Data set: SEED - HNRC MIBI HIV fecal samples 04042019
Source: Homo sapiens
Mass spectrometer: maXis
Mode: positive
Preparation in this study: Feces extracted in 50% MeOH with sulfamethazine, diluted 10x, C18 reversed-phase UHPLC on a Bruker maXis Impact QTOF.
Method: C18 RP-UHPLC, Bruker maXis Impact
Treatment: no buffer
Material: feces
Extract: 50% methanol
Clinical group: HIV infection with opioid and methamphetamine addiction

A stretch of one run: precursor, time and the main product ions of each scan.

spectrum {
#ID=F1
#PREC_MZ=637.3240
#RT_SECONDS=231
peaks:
(344.1714,999)
(343.1635,398)
(637.3230,345)
(345.1733,223)
(633.8390,191)
(510.2218,163)
(469.2566,150)
(634.3434,130)
(512.2355,122)
(180.0997,90)
(635.3046,62)
(470.2594,60)
(634.8384,50)
(513.2367,39)
}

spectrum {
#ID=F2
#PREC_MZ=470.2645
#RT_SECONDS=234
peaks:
(345.1797,999)
(470.2638,398)
(346.1841,224)
(166.0846,206)
(344.1719,121)
(285.1588,82)
(180.1002,79)
(126.0900,68)
(178.0830,41)
(468.3061,33)
(83.0840,31)
(303.1700,28)
(152.0690,27)
(272.1505,26)
}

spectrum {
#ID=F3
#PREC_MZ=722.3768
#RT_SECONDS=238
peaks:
(472.2067,999)
(473.2145,830)
(722.3745,681)
(720.3605,448)
(598.2968,236)
(597.2935,225)
(474.2165,219)
(180.0988,119)
(595.2695,64)
(596.2857,63)
(599.3030,55)
(303.1662,38)
(475.2252,37)
(719.3705,35)
}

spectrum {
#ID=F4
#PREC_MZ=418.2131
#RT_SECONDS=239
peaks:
(294.1350,999)
(295.1408,452)
(180.1018,103)
(126.0911,84)
(296.1457,83)
(166.0846,73)
(249.1375,73)
(235.1211,69)
(418.2184,60)
(168.0983,51)
(287.1105,36)
(124.0774,35)
(297.1215,33)
(277.0834,32)
}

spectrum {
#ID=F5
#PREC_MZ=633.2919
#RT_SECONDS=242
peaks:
(510.2235,999)
(508.2074,299)
(509.2139,296)
(511.2280,225)
(343.1270,151)
(180.1012,124)
(450.2006,122)
(465.2260,122)
(633.2953,119)
(344.1699,47)
(181.1042,37)
(259.0923,36)
(303.1729,35)
(227.1729,34)
}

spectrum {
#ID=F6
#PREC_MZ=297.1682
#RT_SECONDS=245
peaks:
(285.1585,999)
(211.1210,300)
(225.1378,220)
(126.0899,214)
(124.0735,197)
(271.1416,193)
(286.1621,171)
(164.0696,169)
(212.1277,162)
(270.1342,160)
(283.1429,155)
(83.0843,143)
(125.0812,120)
(110.0591,119)
}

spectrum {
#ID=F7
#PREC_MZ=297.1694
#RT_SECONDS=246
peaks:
(285.1593,999)
(211.1219,369)
(126.0895,267)
(212.1288,245)
(124.0735,242)
(164.0699,220)
(136.0739,195)
(225.1373,178)
(271.1411,174)
(83.0847,166)
(286.1635,165)
(166.0840,163)
(270.1350,161)
(110.0586,127)
}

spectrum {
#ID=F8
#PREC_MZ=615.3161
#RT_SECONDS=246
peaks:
(492.2463,999)
(615.3151,722)
(202.0828,549)
(315.1672,327)
(367.1617,288)
(327.1675,271)
(190.0827,263)
(491.2379,261)
(366.1541,257)
(595.3491,252)
(493.2498,246)
(490.2317,228)
(365.1474,192)
(470.2648,188)
}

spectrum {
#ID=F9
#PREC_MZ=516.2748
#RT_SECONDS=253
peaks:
(516.2757,999)
(396.3273,294)
(397.3312,89)
(180.0996,61)
(126.0895,20)
(166.0855,17)
(301.1578,16)
(398.3333,15)
(187.1398,14)
(81.0318,14)
(514.2509,14)
(182.0791,10)
(389.1778,9)
(514.3085,9)
}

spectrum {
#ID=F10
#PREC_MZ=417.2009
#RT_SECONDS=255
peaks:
(292.1175,999)
(180.1005,380)
(232.0949,367)
(295.1435,209)
(293.1204,142)
(142.9384,121)
(126.0908,102)
(274.1060,82)
(218.0798,77)
(294.1310,71)
(417.2071,63)
(233.0991,61)
(220.0959,60)
(83.0832,57)
}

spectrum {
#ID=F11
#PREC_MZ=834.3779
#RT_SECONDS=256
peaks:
(180.1003,999)
(530.1959,195)
(305.1845,122)
(181.1035,110)
(531.1982,58)
(306.1875,25)
}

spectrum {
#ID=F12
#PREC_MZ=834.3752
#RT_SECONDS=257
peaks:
(180.1001,999)
(530.1960,199)
(305.1838,117)
(181.1030,109)
(531.2012,61)
(303.1716,24)
(593.3322,24)
(306.1908,24)
(532.1982,22)
}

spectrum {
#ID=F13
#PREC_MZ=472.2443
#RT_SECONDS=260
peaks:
(287.1380,999)
(347.1589,985)
(472.2434,832)
(412.2231,399)
(330.1331,252)
(348.1628,234)
(329.1479,220)
(269.1281,213)
(180.1001,163)
(288.1407,156)
(126.0900,125)
(302.1373,112)
(345.1435,94)
(413.2248,91)
}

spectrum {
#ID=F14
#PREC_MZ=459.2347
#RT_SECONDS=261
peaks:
(334.1393,999)
(457.2909,241)
(335.1406,229)
(180.1009,211)
(316.1259,200)
(274.1175,189)
(126.0882,104)
(187.0860,96)
(168.1010,96)
(166.0863,81)
(256.1046,80)
(83.0843,66)
(171.1130,61)
(191.1037,58)
}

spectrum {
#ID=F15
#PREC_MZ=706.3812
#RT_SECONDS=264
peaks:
(706.3825,999)
(581.2977,261)
(180.0991,116)
(439.1862,73)
(595.3484,65)
(582.3035,61)
(303.1715,54)
(168.1012,49)
(470.2635,45)
(456.2144,43)
(704.3735,39)
(289.1192,37)
(343.1656,34)
(126.0901,34)
}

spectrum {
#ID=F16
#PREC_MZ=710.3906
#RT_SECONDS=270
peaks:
(710.3921,999)
(585.3071,391)
(586.3120,162)
(708.3765,160)
(293.1277,113)
(460.2238,93)
(459.2132,73)
(708.4266,70)
(584.2950,58)
(180.1016,54)
(525.2865,40)
(511.2712,35)
(524.2772,29)
(343.1667,29)
}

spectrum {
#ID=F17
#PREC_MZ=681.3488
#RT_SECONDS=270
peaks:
(192.0999,999)
(266.1007,682)
(301.1526,426)
(303.1679,328)
(264.0847,239)
(204.1003,234)
(220.0966,227)
(193.1028,218)
(389.1715,216)
(343.1625,204)
(317.1846,201)
(180.1017,194)
(268.1153,179)
(194.1166,178)
}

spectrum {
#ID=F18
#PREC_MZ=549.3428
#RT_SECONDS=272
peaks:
(299.1741,999)
(300.1808,831)
(549.3423,577)
(301.1885,567)
(424.2584,501)
(426.2735,388)
(425.2634,265)
(547.3266,105)
(302.1922,102)
(427.2773,102)
(423.2498,49)
(422.2427,47)
(166.0851,23)
}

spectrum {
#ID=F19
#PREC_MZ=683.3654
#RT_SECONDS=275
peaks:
(266.1011,999)
(194.1161,352)
(303.1692,349)
(204.1004,213)
(319.2001,205)
(391.1857,170)
(267.1041,151)
(192.1001,130)
(220.0957,113)
(304.1730,75)
(126.0894,72)
(293.1846,70)
(595.3497,50)
(345.1806,48)
}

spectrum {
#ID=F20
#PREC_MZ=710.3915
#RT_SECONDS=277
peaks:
(585.3074,999)
(343.1646,878)
(586.3105,461)
(468.2487,246)
(344.1684,188)
(456.2477,187)
(710.3900,158)
(708.3777,149)
(331.1638,122)
(583.2922,116)
(584.2969,103)
(587.3103,94)
(458.2078,87)
(180.0998,82)
}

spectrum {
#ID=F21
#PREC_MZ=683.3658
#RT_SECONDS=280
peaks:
(266.1011,999)
(194.1156,346)
(319.2013,210)
(303.1696,201)
(391.1844,175)
(267.1047,155)
(204.1000,118)
(220.0954,96)
(126.0891,71)
(320.2029,56)
(192.1001,51)
(293.1862,47)
(304.1718,44)
(301.1553,42)
}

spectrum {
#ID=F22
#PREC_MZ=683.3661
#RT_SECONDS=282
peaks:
(266.1007,999)
(194.1159,441)
(303.1691,256)
(319.2000,233)
(204.1011,189)
(267.1047,188)
(391.1848,160)
(220.0948,125)
(293.1847,97)
(180.0995,71)
(126.0892,67)
(320.2030,67)
(392.1924,61)
(195.1199,56)
}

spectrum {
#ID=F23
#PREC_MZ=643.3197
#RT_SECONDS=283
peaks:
(500.2198,999)
(180.1003,810)
(375.1374,523)
(275.1739,429)
(501.2224,316)
(643.3176,299)
(335.1414,264)
(150.0901,133)
(376.1382,124)
(374.1295,122)
(210.0573,109)
(126.0898,105)
(502.2230,96)
(276.1760,90)
}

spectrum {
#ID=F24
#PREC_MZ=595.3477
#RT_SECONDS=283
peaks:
(595.3496,999)
(470.2643,807)
(493.1925,589)
(345.1791,543)
(344.1710,460)
(395.2244,427)
(471.2673,388)
(413.2362,374)
(180.0989,371)
(593.3333,306)
(511.2040,286)
(343.1648,234)
(346.1819,183)
(303.1692,172)
}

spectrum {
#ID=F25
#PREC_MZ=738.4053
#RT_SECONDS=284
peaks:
(180.1003,999)
(434.2274,269)
(181.1039,107)
(435.2296,97)
(305.1836,81)
(307.1272,78)
(470.2639,31)
(293.1870,30)
(595.3462,30)
(432.2166,25)
(301.1508,24)
(738.4045,23)
(306.1914,22)
(308.1303,22)
}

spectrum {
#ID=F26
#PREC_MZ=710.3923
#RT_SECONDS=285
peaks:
(585.3070,999)
(343.1645,802)
(710.3906,548)
(586.3110,385)
(584.2985,315)
(458.2078,311)
(468.2491,242)
(344.1672,218)
(459.2141,206)
(456.2473,173)
(460.2238,172)
(593.3317,134)
(583.2933,124)
(469.2511,96)
}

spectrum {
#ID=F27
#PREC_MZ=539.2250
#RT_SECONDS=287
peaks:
(539.2244,999)
(162.1114,230)
(479.2039,229)
(480.2058,60)
(521.2169,49)
(481.2054,39)
(435.2140,21)
(461.1936,18)
(180.0999,17)
(163.1163,15)
(522.2170,15)
(537.3354,14)
(379.1669,13)
(168.1030,12)
}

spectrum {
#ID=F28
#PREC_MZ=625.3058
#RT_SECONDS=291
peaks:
(622.0297,999)
(623.0327,289)
(275.1741,203)
(335.1419,130)
(540.0056,126)
(150.0898,83)
(210.0573,70)
(293.1841,65)
(477.9898,57)
(393.9698,39)
(558.0190,34)
(475.9948,33)
(455.9895,31)
(276.1771,28)
}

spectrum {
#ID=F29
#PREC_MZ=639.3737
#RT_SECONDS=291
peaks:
(222.1109,999)
(303.1693,390)
(204.1009,319)
(347.1953,218)
(223.1150,136)
(304.1721,83)
(293.1848,81)
(301.1536,72)
(220.0946,70)
(168.1003,61)
(348.1979,48)
(205.1001,45)
(194.1158,43)
(166.0847,38)
}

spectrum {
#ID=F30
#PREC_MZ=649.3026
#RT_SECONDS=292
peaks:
(315.1669,999)
(649.3065,686)
(180.0998,375)
(297.1555,371)
(647.2930,139)
(316.1722,132)
(181.1048,118)
(357.1228,102)
(615.3161,99)
(298.1604,93)
(409.1779,83)
(331.1396,79)
(355.2635,76)
(427.1934,73)
}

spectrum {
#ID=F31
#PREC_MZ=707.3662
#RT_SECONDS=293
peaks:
(707.3670,999)
(580.2657,489)
(582.2810,358)
(595.3500,307)
(705.3504,280)
(581.2723,150)
(583.2830,149)
(292.1159,148)
(457.1982,148)
(455.1800,142)
(439.1847,136)
(470.2650,135)
(456.1865,124)
(290.1017,102)
}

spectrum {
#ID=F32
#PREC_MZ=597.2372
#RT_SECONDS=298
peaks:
(597.2369,999)
(595.3467,134)
(470.2657,118)
(180.0999,94)
(535.2357,92)
(488.1833,87)
(345.1792,78)
(471.2678,56)
(536.2405,47)
(303.1694,46)
(489.1855,36)
(440.2196,27)
(301.1528,26)
(346.1808,26)
}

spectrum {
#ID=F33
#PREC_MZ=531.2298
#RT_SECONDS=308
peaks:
(396.1956,999)
(354.1504,414)
(422.1745,266)
(397.2009,252)
(529.3493,178)
(336.1382,107)
(337.1415,100)
(423.1751,97)
(276.1082,89)
(277.2147,79)
(292.1509,69)
(529.2703,68)
(277.1165,65)
(531.2374,65)
}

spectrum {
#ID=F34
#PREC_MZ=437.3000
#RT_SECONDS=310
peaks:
(144.0789,999)
(194.1160,135)
(145.0830,107)
(276.1957,84)
(168.1015,79)
(204.1753,42)
(321.2157,39)
(130.0635,35)
(143.0693,29)
(117.0693,29)
(234.1466,26)
(339.2255,24)
(267.2065,23)
(125.0949,21)
}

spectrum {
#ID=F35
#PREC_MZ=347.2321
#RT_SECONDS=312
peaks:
(347.2322,999)
(175.0852,571)
(218.0806,332)
(149.0697,319)
(221.0900,306)
(287.2111,267)
(192.0634,183)
(330.2063,129)
(159.0668,125)
(130.0628,103)
(270.1852,99)
(244.2034,79)
(176.0893,77)
(158.0579,75)
}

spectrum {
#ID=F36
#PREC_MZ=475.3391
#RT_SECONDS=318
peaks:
(475.3394,999)
(473.3235,135)
(472.3275,19)
(109.1018,18)
(237.1496,17)
(185.0964,17)
(121.0986,16)
(229.1587,16)
(175.1095,15)
(161.1295,15)
(180.1006,15)
(145.0975,14)
(109.0631,13)
(213.1605,13)
}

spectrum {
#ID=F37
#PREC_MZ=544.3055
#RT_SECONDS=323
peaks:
(162.1111,999)
(163.1151,119)
(485.2333,100)
(341.1893,64)
(383.2007,38)
(180.0991,32)
(103.0376,24)
(280.1716,23)
(511.3177,22)
(541.3123,21)
(486.2304,21)
}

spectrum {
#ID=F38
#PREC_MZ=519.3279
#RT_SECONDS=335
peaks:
(431.2446,999)
(413.2357,733)
(449.2570,716)
(519.3283,679)
(517.3130,519)
(467.2642,339)
(380.1662,292)
(429.2303,275)
(432.2523,226)
(395.2241,210)
(414.2383,210)
(447.2422,203)
(465.2532,175)
(262.2531,171)
}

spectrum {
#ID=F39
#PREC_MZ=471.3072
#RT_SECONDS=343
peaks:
(471.3084,999)
(469.2852,93)
(429.2306,89)
(119.0862,65)
(191.0642,52)
(147.1151,49)
(411.2178,47)
(80.9461,46)
(95.0824,46)
(427.2093,43)
(135.1162,43)
(150.1313,43)
(107.0848,37)
(289.2114,36)
}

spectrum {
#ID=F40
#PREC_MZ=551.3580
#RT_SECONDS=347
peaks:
(180.1000,999)
(136.1104,365)
(259.1782,163)
(181.1056,110)
(549.3745,90)
(548.3649,81)
(303.1689,46)
(549.3300,44)
(149.1302,38)
(412.1870,34)
(533.2836,34)
(260.1795,32)
(305.1891,25)
(126.0863,22)
}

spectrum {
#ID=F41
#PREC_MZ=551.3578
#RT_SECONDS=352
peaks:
(180.1002,999)
(136.1104,435)
(259.1796,396)
(181.1012,133)
(426.2727,130)
(549.3763,130)
(301.1888,89)
(260.1815,65)
(95.0835,63)
(548.3568,59)
(533.2850,55)
(300.1838,53)
(549.2635,49)
(548.3083,48)
}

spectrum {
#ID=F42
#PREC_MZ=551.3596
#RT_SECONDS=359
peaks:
(180.1006,999)
(136.1109,328)
(259.1791,184)
(181.1045,169)
(549.3763,130)
(548.3638,107)
(126.0872,72)
(427.2772,53)
(426.2742,42)
(305.1831,41)
(470.2625,39)
(531.3570,39)
(161.1326,38)
(260.1856,38)
}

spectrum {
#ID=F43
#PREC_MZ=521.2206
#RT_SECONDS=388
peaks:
(521.2205,999)
(428.1641,116)
(519.3285,48)
(386.1157,37)
(384.1584,25)
(429.1623,24)
(123.0387,17)
(121.0990,17)
(131.0833,17)
(385.1761,16)
(295.1139,15)
(95.0851,15)
(469.3313,14)
(111.0817,14)
}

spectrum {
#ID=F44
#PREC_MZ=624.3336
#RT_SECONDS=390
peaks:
(622.0287,999)
(540.0057,113)
(477.9874,40)
(558.0178,34)
(475.9943,23)
(455.9865,22)
}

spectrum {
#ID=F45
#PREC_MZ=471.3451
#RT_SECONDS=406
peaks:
(471.3462,999)
(235.1707,144)
(189.1634,110)
(317.2089,83)
(135.1126,74)
(121.0986,72)
(175.1463,68)
(173.1323,68)
(425.3394,63)
(131.0842,58)
(161.1306,48)
(137.1299,47)
(271.2035,47)
(236.1721,45)
}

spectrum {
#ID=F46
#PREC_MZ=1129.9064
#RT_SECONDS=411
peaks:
(359.2939,999)
(360.2972,265)
(341.2833,139)
(323.2733,50)
(342.2867,36)
(361.3000,36)
(195.1367,32)
(249.1841,32)
(149.1308,29)
(263.1995,28)
(223.1678,27)
(169.1210,26)
(163.1466,26)
(209.1526,26)
}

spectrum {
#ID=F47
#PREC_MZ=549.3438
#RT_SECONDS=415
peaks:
(257.1634,999)
(547.3654,144)
(258.1672,126)
(180.1002,121)
(259.1653,80)
(297.1662,71)
(229.1674,60)
(547.2791,56)
(529.2963,52)
(529.3430,48)
(530.3545,45)
(235.2072,39)
(237.1551,39)
}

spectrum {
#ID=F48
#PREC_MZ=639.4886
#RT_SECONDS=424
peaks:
(339.2202,999)
(357.2307,901)
(321.2100,271)
(358.2360,268)
(375.2394,247)
(639.4929,198)
(340.2231,160)
(345.2313,97)
(341.2267,50)
}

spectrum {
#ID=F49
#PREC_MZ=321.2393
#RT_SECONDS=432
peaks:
(321.2385,999)
(171.0668,23)
}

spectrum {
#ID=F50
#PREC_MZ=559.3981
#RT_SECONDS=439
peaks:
(559.3960,999)
(557.3810,482)
(541.3817,152)
(521.3165,85)
(235.1296,82)
(207.1392,63)
(335.2271,53)
(542.3895,53)
(179.0683,50)
}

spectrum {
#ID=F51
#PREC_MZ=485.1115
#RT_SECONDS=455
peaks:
(485.1114,999)
(482.3987,489)
(375.1718,343)
(319.1080,260)
(464.3878,220)
(263.0453,182)
(483.4032,113)
(465.3902,73)
(431.2371,64)
(376.1662,58)
(482.3122,49)
(119.0845,44)
}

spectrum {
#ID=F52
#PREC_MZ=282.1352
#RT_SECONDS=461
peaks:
(222.1141,999)
(252.1241,819)
(215.1047,586)
(223.1177,440)
(214.0988,400)
(229.1205,396)
(207.0907,370)
(243.1177,212)
(209.1070,202)
(208.0948,186)
(231.1187,170)
(200.0813,143)
(201.0886,141)
(241.1185,116)
}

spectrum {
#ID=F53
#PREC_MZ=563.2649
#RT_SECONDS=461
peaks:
(563.2662,999)
(561.4109,125)
(560.3986,72)
(504.2556,52)
(545.2513,24)
(503.2519,22)
(543.4037,22)
(491.2151,16)
}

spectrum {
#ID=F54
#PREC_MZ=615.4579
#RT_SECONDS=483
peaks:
(615.4589,999)
(613.4520,146)
(319.2251,82)
(336.2220,76)
(208.1450,69)
(235.1276,60)
(219.1289,51)
(318.2121,44)
(597.4462,42)
(612.9221,42)
(583.3356,41)
}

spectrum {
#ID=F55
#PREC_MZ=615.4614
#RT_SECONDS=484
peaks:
(615.4598,999)
(613.4448,201)
(319.2258,103)
(336.2248,82)
(612.4225,82)
(207.1340,62)
(235.1347,60)
(317.2073,59)
(598.4593,52)
(208.1370,46)
}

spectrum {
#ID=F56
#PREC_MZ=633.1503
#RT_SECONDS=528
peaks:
(633.1492,999)
(357.0652,51)
(630.4801,46)
(223.0615,28)
(283.0484,26)
(355.0689,25)
(358.0699,19)
(285.0067,17)
(356.0714,17)
(301.0579,16)
(287.0100,15)
(359.0291,14)
(268.9970,12)
(631.4815,11)
}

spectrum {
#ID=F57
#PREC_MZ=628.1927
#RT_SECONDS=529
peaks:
(355.0688,999)
(223.0625,510)
(356.0692,420)
(285.0081,346)
(299.0604,287)
(281.0509,275)
(357.0673,238)
(266.9962,231)
(341.0178,208)
(371.1013,199)
(359.0278,165)
(225.0413,139)
(149.0421,132)
(207.0312,121)
}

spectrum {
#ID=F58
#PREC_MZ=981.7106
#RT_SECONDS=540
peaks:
(689.5252,999)
(564.4428,487)
(690.5291,451)
(565.4453,164)
(595.3484,113)
(691.5322,98)
(596.3475,71)
(671.5156,54)
(546.4302,38)
(547.4360,27)
(566.4488,26)
(470.2643,25)
(689.4396,21)
}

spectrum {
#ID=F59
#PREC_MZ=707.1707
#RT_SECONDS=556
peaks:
(707.1691,999)
(357.0725,47)
(401.3013,31)
(164.9181,28)
(281.0475,26)
(428.3206,25)
(184.8857,24)
(355.0686,22)
(142.9346,21)
(427.3150,20)
(223.0685,18)
}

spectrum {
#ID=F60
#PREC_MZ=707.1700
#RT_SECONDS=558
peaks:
(707.1696,999)
(427.3178,25)
(357.0661,19)
(355.0731,16)
(359.0307,13)
(343.0110,13)
(157.1243,13)
(224.0636,12)
(361.0303,11)
(164.9177,11)
(446.7089,11)
(359.0714,10)
(283.0470,10)
(429.0893,10)
}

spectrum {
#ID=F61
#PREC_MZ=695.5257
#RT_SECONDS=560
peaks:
(695.5228,999)
(264.8455,26)
(321.2373,19)
(693.5151,18)
(692.4450,16)
(692.5145,15)
(395.2599,14)
}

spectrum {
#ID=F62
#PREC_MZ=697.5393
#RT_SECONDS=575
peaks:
(697.5388,999)
(323.2543,107)
(324.2605,30)
(397.2708,24)
(398.2709,11)
(325.2615,5)
}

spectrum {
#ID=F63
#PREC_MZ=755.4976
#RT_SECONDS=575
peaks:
(719.5204,999)
(720.5161,300)
(697.5452,140)
(698.5463,118)
(721.5217,71)
(284.8104,58)
(448.7249,51)
}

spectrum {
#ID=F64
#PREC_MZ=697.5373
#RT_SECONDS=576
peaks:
(697.5389,999)
(695.5209,699)
(321.2374,189)
(323.2571,116)
(190.9019,90)
(414.2926,78)
(695.4634,61)
(279.2244,52)
}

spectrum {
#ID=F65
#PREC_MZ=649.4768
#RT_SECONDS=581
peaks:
(649.4777,999)
(562.4445,315)
(421.2648,115)
(634.6412,90)
(563.4454,77)
(631.4723,75)
(284.8169,62)
(647.4387,62)
(632.4833,60)
(184.8911,53)
(422.2791,49)
}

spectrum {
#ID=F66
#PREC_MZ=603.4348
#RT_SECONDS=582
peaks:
(603.4371,999)
(324.2024,582)
(601.4216,292)
(267.1324,153)
(325.2077,144)
(268.1342,115)
(557.5046,94)
(356.1960,75)
(380.2470,72)
}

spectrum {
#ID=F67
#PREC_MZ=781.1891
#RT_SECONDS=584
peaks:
(781.1887,999)
(355.0695,64)
(357.0682,37)
(356.0740,35)
(300.0650,20)
(225.0547,20)
(625.4193,16)
(361.0238,15)
(283.0435,15)
(371.0992,15)
(299.0656,15)
(429.0887,14)
(285.0089,14)
(147.0634,13)
}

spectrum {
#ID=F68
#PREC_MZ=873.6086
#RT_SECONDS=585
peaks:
(873.6021,999)
(429.3311,97)
(430.3288,37)
}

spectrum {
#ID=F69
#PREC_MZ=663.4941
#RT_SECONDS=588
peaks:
(663.4920,999)
(429.3330,124)
(284.8096,85)
(576.4535,76)
(430.3330,65)
(421.2660,52)
(645.4811,47)
(242.8453,44)
(625.4155,44)
(661.4789,40)
(427.3182,37)
(334.2382,34)
}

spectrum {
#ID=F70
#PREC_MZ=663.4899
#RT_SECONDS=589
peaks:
(663.4921,999)
(576.4616,140)
(421.2666,124)
(577.4597,68)
(128.0305,49)
(422.2673,48)
(645.4783,40)
(429.3299,32)
(558.4512,26)
(646.4798,23)
(80.9451,22)
(403.2596,22)
(284.8104,21)
(334.2343,21)
}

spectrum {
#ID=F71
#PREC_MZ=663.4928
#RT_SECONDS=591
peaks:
(663.4927,999)
(421.2672,167)
(576.4598,121)
(577.4641,58)
(645.4828,40)
(422.2728,39)
(128.0301,37)
(334.2353,27)
(646.4858,23)
(403.2538,15)
(558.4439,12)
(530.4542,12)
(559.4554,11)
(601.4999,9)
}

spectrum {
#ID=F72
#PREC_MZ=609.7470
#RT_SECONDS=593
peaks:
(609.7485,999)
(284.8144,89)
(184.8858,75)
(323.2546,59)
(216.9235,52)
(206.8905,46)
(80.9465,41)
}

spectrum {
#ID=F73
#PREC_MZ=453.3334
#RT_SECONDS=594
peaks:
(187.0342,999)
(188.0384,180)
(453.3323,150)
(184.8843,78)
}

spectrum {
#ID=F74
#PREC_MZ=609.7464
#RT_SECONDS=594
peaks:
(609.7457,999)
(184.8869,56)
(321.2385,53)
(216.9185,40)
}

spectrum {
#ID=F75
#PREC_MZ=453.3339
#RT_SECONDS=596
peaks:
(187.0339,999)
(184.8877,160)
(453.3315,159)
(188.0363,86)
(80.9478,83)
(90.9757,50)
}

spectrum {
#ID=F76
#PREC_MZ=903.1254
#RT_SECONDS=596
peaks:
(903.1252,999)
(216.9184,44)
(140.0674,38)
(342.7684,36)
(900.9496,34)
}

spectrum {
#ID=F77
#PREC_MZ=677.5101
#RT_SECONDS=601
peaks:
(677.5098,999)
(435.2806,111)
(590.4802,96)
(591.4828,38)
(436.2882,26)
(128.0291,25)
(80.9454,21)
(348.2478,20)
(659.4933,17)
(572.4610,16)
(675.5016,13)
(284.8113,12)
(342.7712,11)
(344.7636,10)
}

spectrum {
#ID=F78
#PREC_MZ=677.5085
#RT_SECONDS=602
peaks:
(677.5093,999)
(435.2835,164)
(590.4776,125)
(591.4786,64)
(659.5024,51)
(436.2875,36)
(342.7755,33)
(660.5109,29)
(348.2487,28)
(128.0317,20)
(443.3530,20)
(615.4464,20)
(216.9195,18)
(572.4773,18)
}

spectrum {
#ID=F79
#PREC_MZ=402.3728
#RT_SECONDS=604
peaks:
(402.3721,999)
(161.1305,139)
(369.3451,101)
(184.8887,83)
(121.0981,73)
(95.0840,71)
(119.0842,68)
(163.1452,68)
(217.1915,67)
(133.0995,67)
(149.1306,66)
(147.1170,66)
(109.0989,62)
(123.1134,51)
}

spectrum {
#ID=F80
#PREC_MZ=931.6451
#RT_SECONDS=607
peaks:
(931.6468,999)
(256.8186,35)
}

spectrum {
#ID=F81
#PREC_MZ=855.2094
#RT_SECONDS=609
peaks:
(855.2094,999)
(355.0683,88)
(357.0668,70)
(356.0671,58)
(299.0608,43)
(359.0257,35)
(372.1028,30)
(431.0909,26)
(225.0595,25)
(285.0023,24)
(223.0602,22)
(371.1011,22)
(373.0938,20)
(358.0692,19)
}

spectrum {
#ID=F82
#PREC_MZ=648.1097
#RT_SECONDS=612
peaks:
(648.1046,999)
(80.9466,83)
(226.9514,56)
(216.9185,46)
(645.4943,43)
(218.9199,42)
(184.8855,37)
}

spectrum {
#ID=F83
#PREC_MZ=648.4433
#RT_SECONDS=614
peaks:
(648.4393,999)
(646.5200,37)
(216.9209,32)
(577.4150,31)
(389.2488,26)
(617.4420,24)
(578.4323,20)
(645.5070,20)
(534.4910,19)
(184.8932,19)
(405.2721,18)
(140.9068,15)
}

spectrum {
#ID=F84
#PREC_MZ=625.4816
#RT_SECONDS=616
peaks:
(622.0292,999)
(623.0321,291)
(625.4799,127)
(540.0059,122)
(477.9887,56)
(558.0163,53)
(455.9865,43)
(541.0110,33)
(393.9711,29)
(475.9894,24)
(413.9748,24)
(457.3628,23)
}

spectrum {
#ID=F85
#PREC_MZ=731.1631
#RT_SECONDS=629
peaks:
(731.1648,999)
(673.4803,160)
(699.4969,157)
(226.9488,127)
(216.9218,112)
(280.8992,61)
(390.7986,51)
(729.4892,51)
}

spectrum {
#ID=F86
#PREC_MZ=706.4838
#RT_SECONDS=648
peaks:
(706.4846,999)
(216.9209,61)
(703.5203,54)
(226.9509,35)
(675.4854,32)
(704.5290,23)
(525.3480,19)
(200.9506,16)
(643.3489,16)
}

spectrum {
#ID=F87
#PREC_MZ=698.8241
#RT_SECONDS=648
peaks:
(419.2545,999)
(438.2896,410)
(226.9512,397)
(696.4636,329)
(389.2516,304)
(696.9657,218)
(697.2150,212)
(380.2454,202)
(496.8228,202)
(695.9672,189)
(583.3976,183)
(695.2321,173)
(327.2261,165)
(409.2674,165)
}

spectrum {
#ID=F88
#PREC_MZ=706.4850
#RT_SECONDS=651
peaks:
(706.4848,999)
(495.2675,14)
(226.9488,12)
(607.4022,11)
(216.9209,10)
(663.4532,9)
(703.5207,9)
(551.3253,8)
(703.4572,8)
(419.2548,7)
(389.2518,7)
(703.9937,6)
(356.0691,6)
(409.2685,6)
}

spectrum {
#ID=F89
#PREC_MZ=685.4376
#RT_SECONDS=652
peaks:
(685.4370,999)
(216.9205,15)
(562.5073,15)
(226.9498,12)
(617.4474,8)
(683.5231,7)
(682.5459,7)
(218.9164,7)
}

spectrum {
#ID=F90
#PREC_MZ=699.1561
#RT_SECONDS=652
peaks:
(419.2543,999)
(562.5165,642)
(380.2430,533)
(563.5180,530)
(438.2816,491)
(389.2478,450)
(467.3134,439)
(695.7229,394)
(496.3208,375)
(554.3711,369)
(351.2200,362)
(157.1021,337)
(409.2580,325)
(447.2952,298)
}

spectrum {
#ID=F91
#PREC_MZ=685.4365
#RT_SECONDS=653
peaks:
(685.4370,999)
}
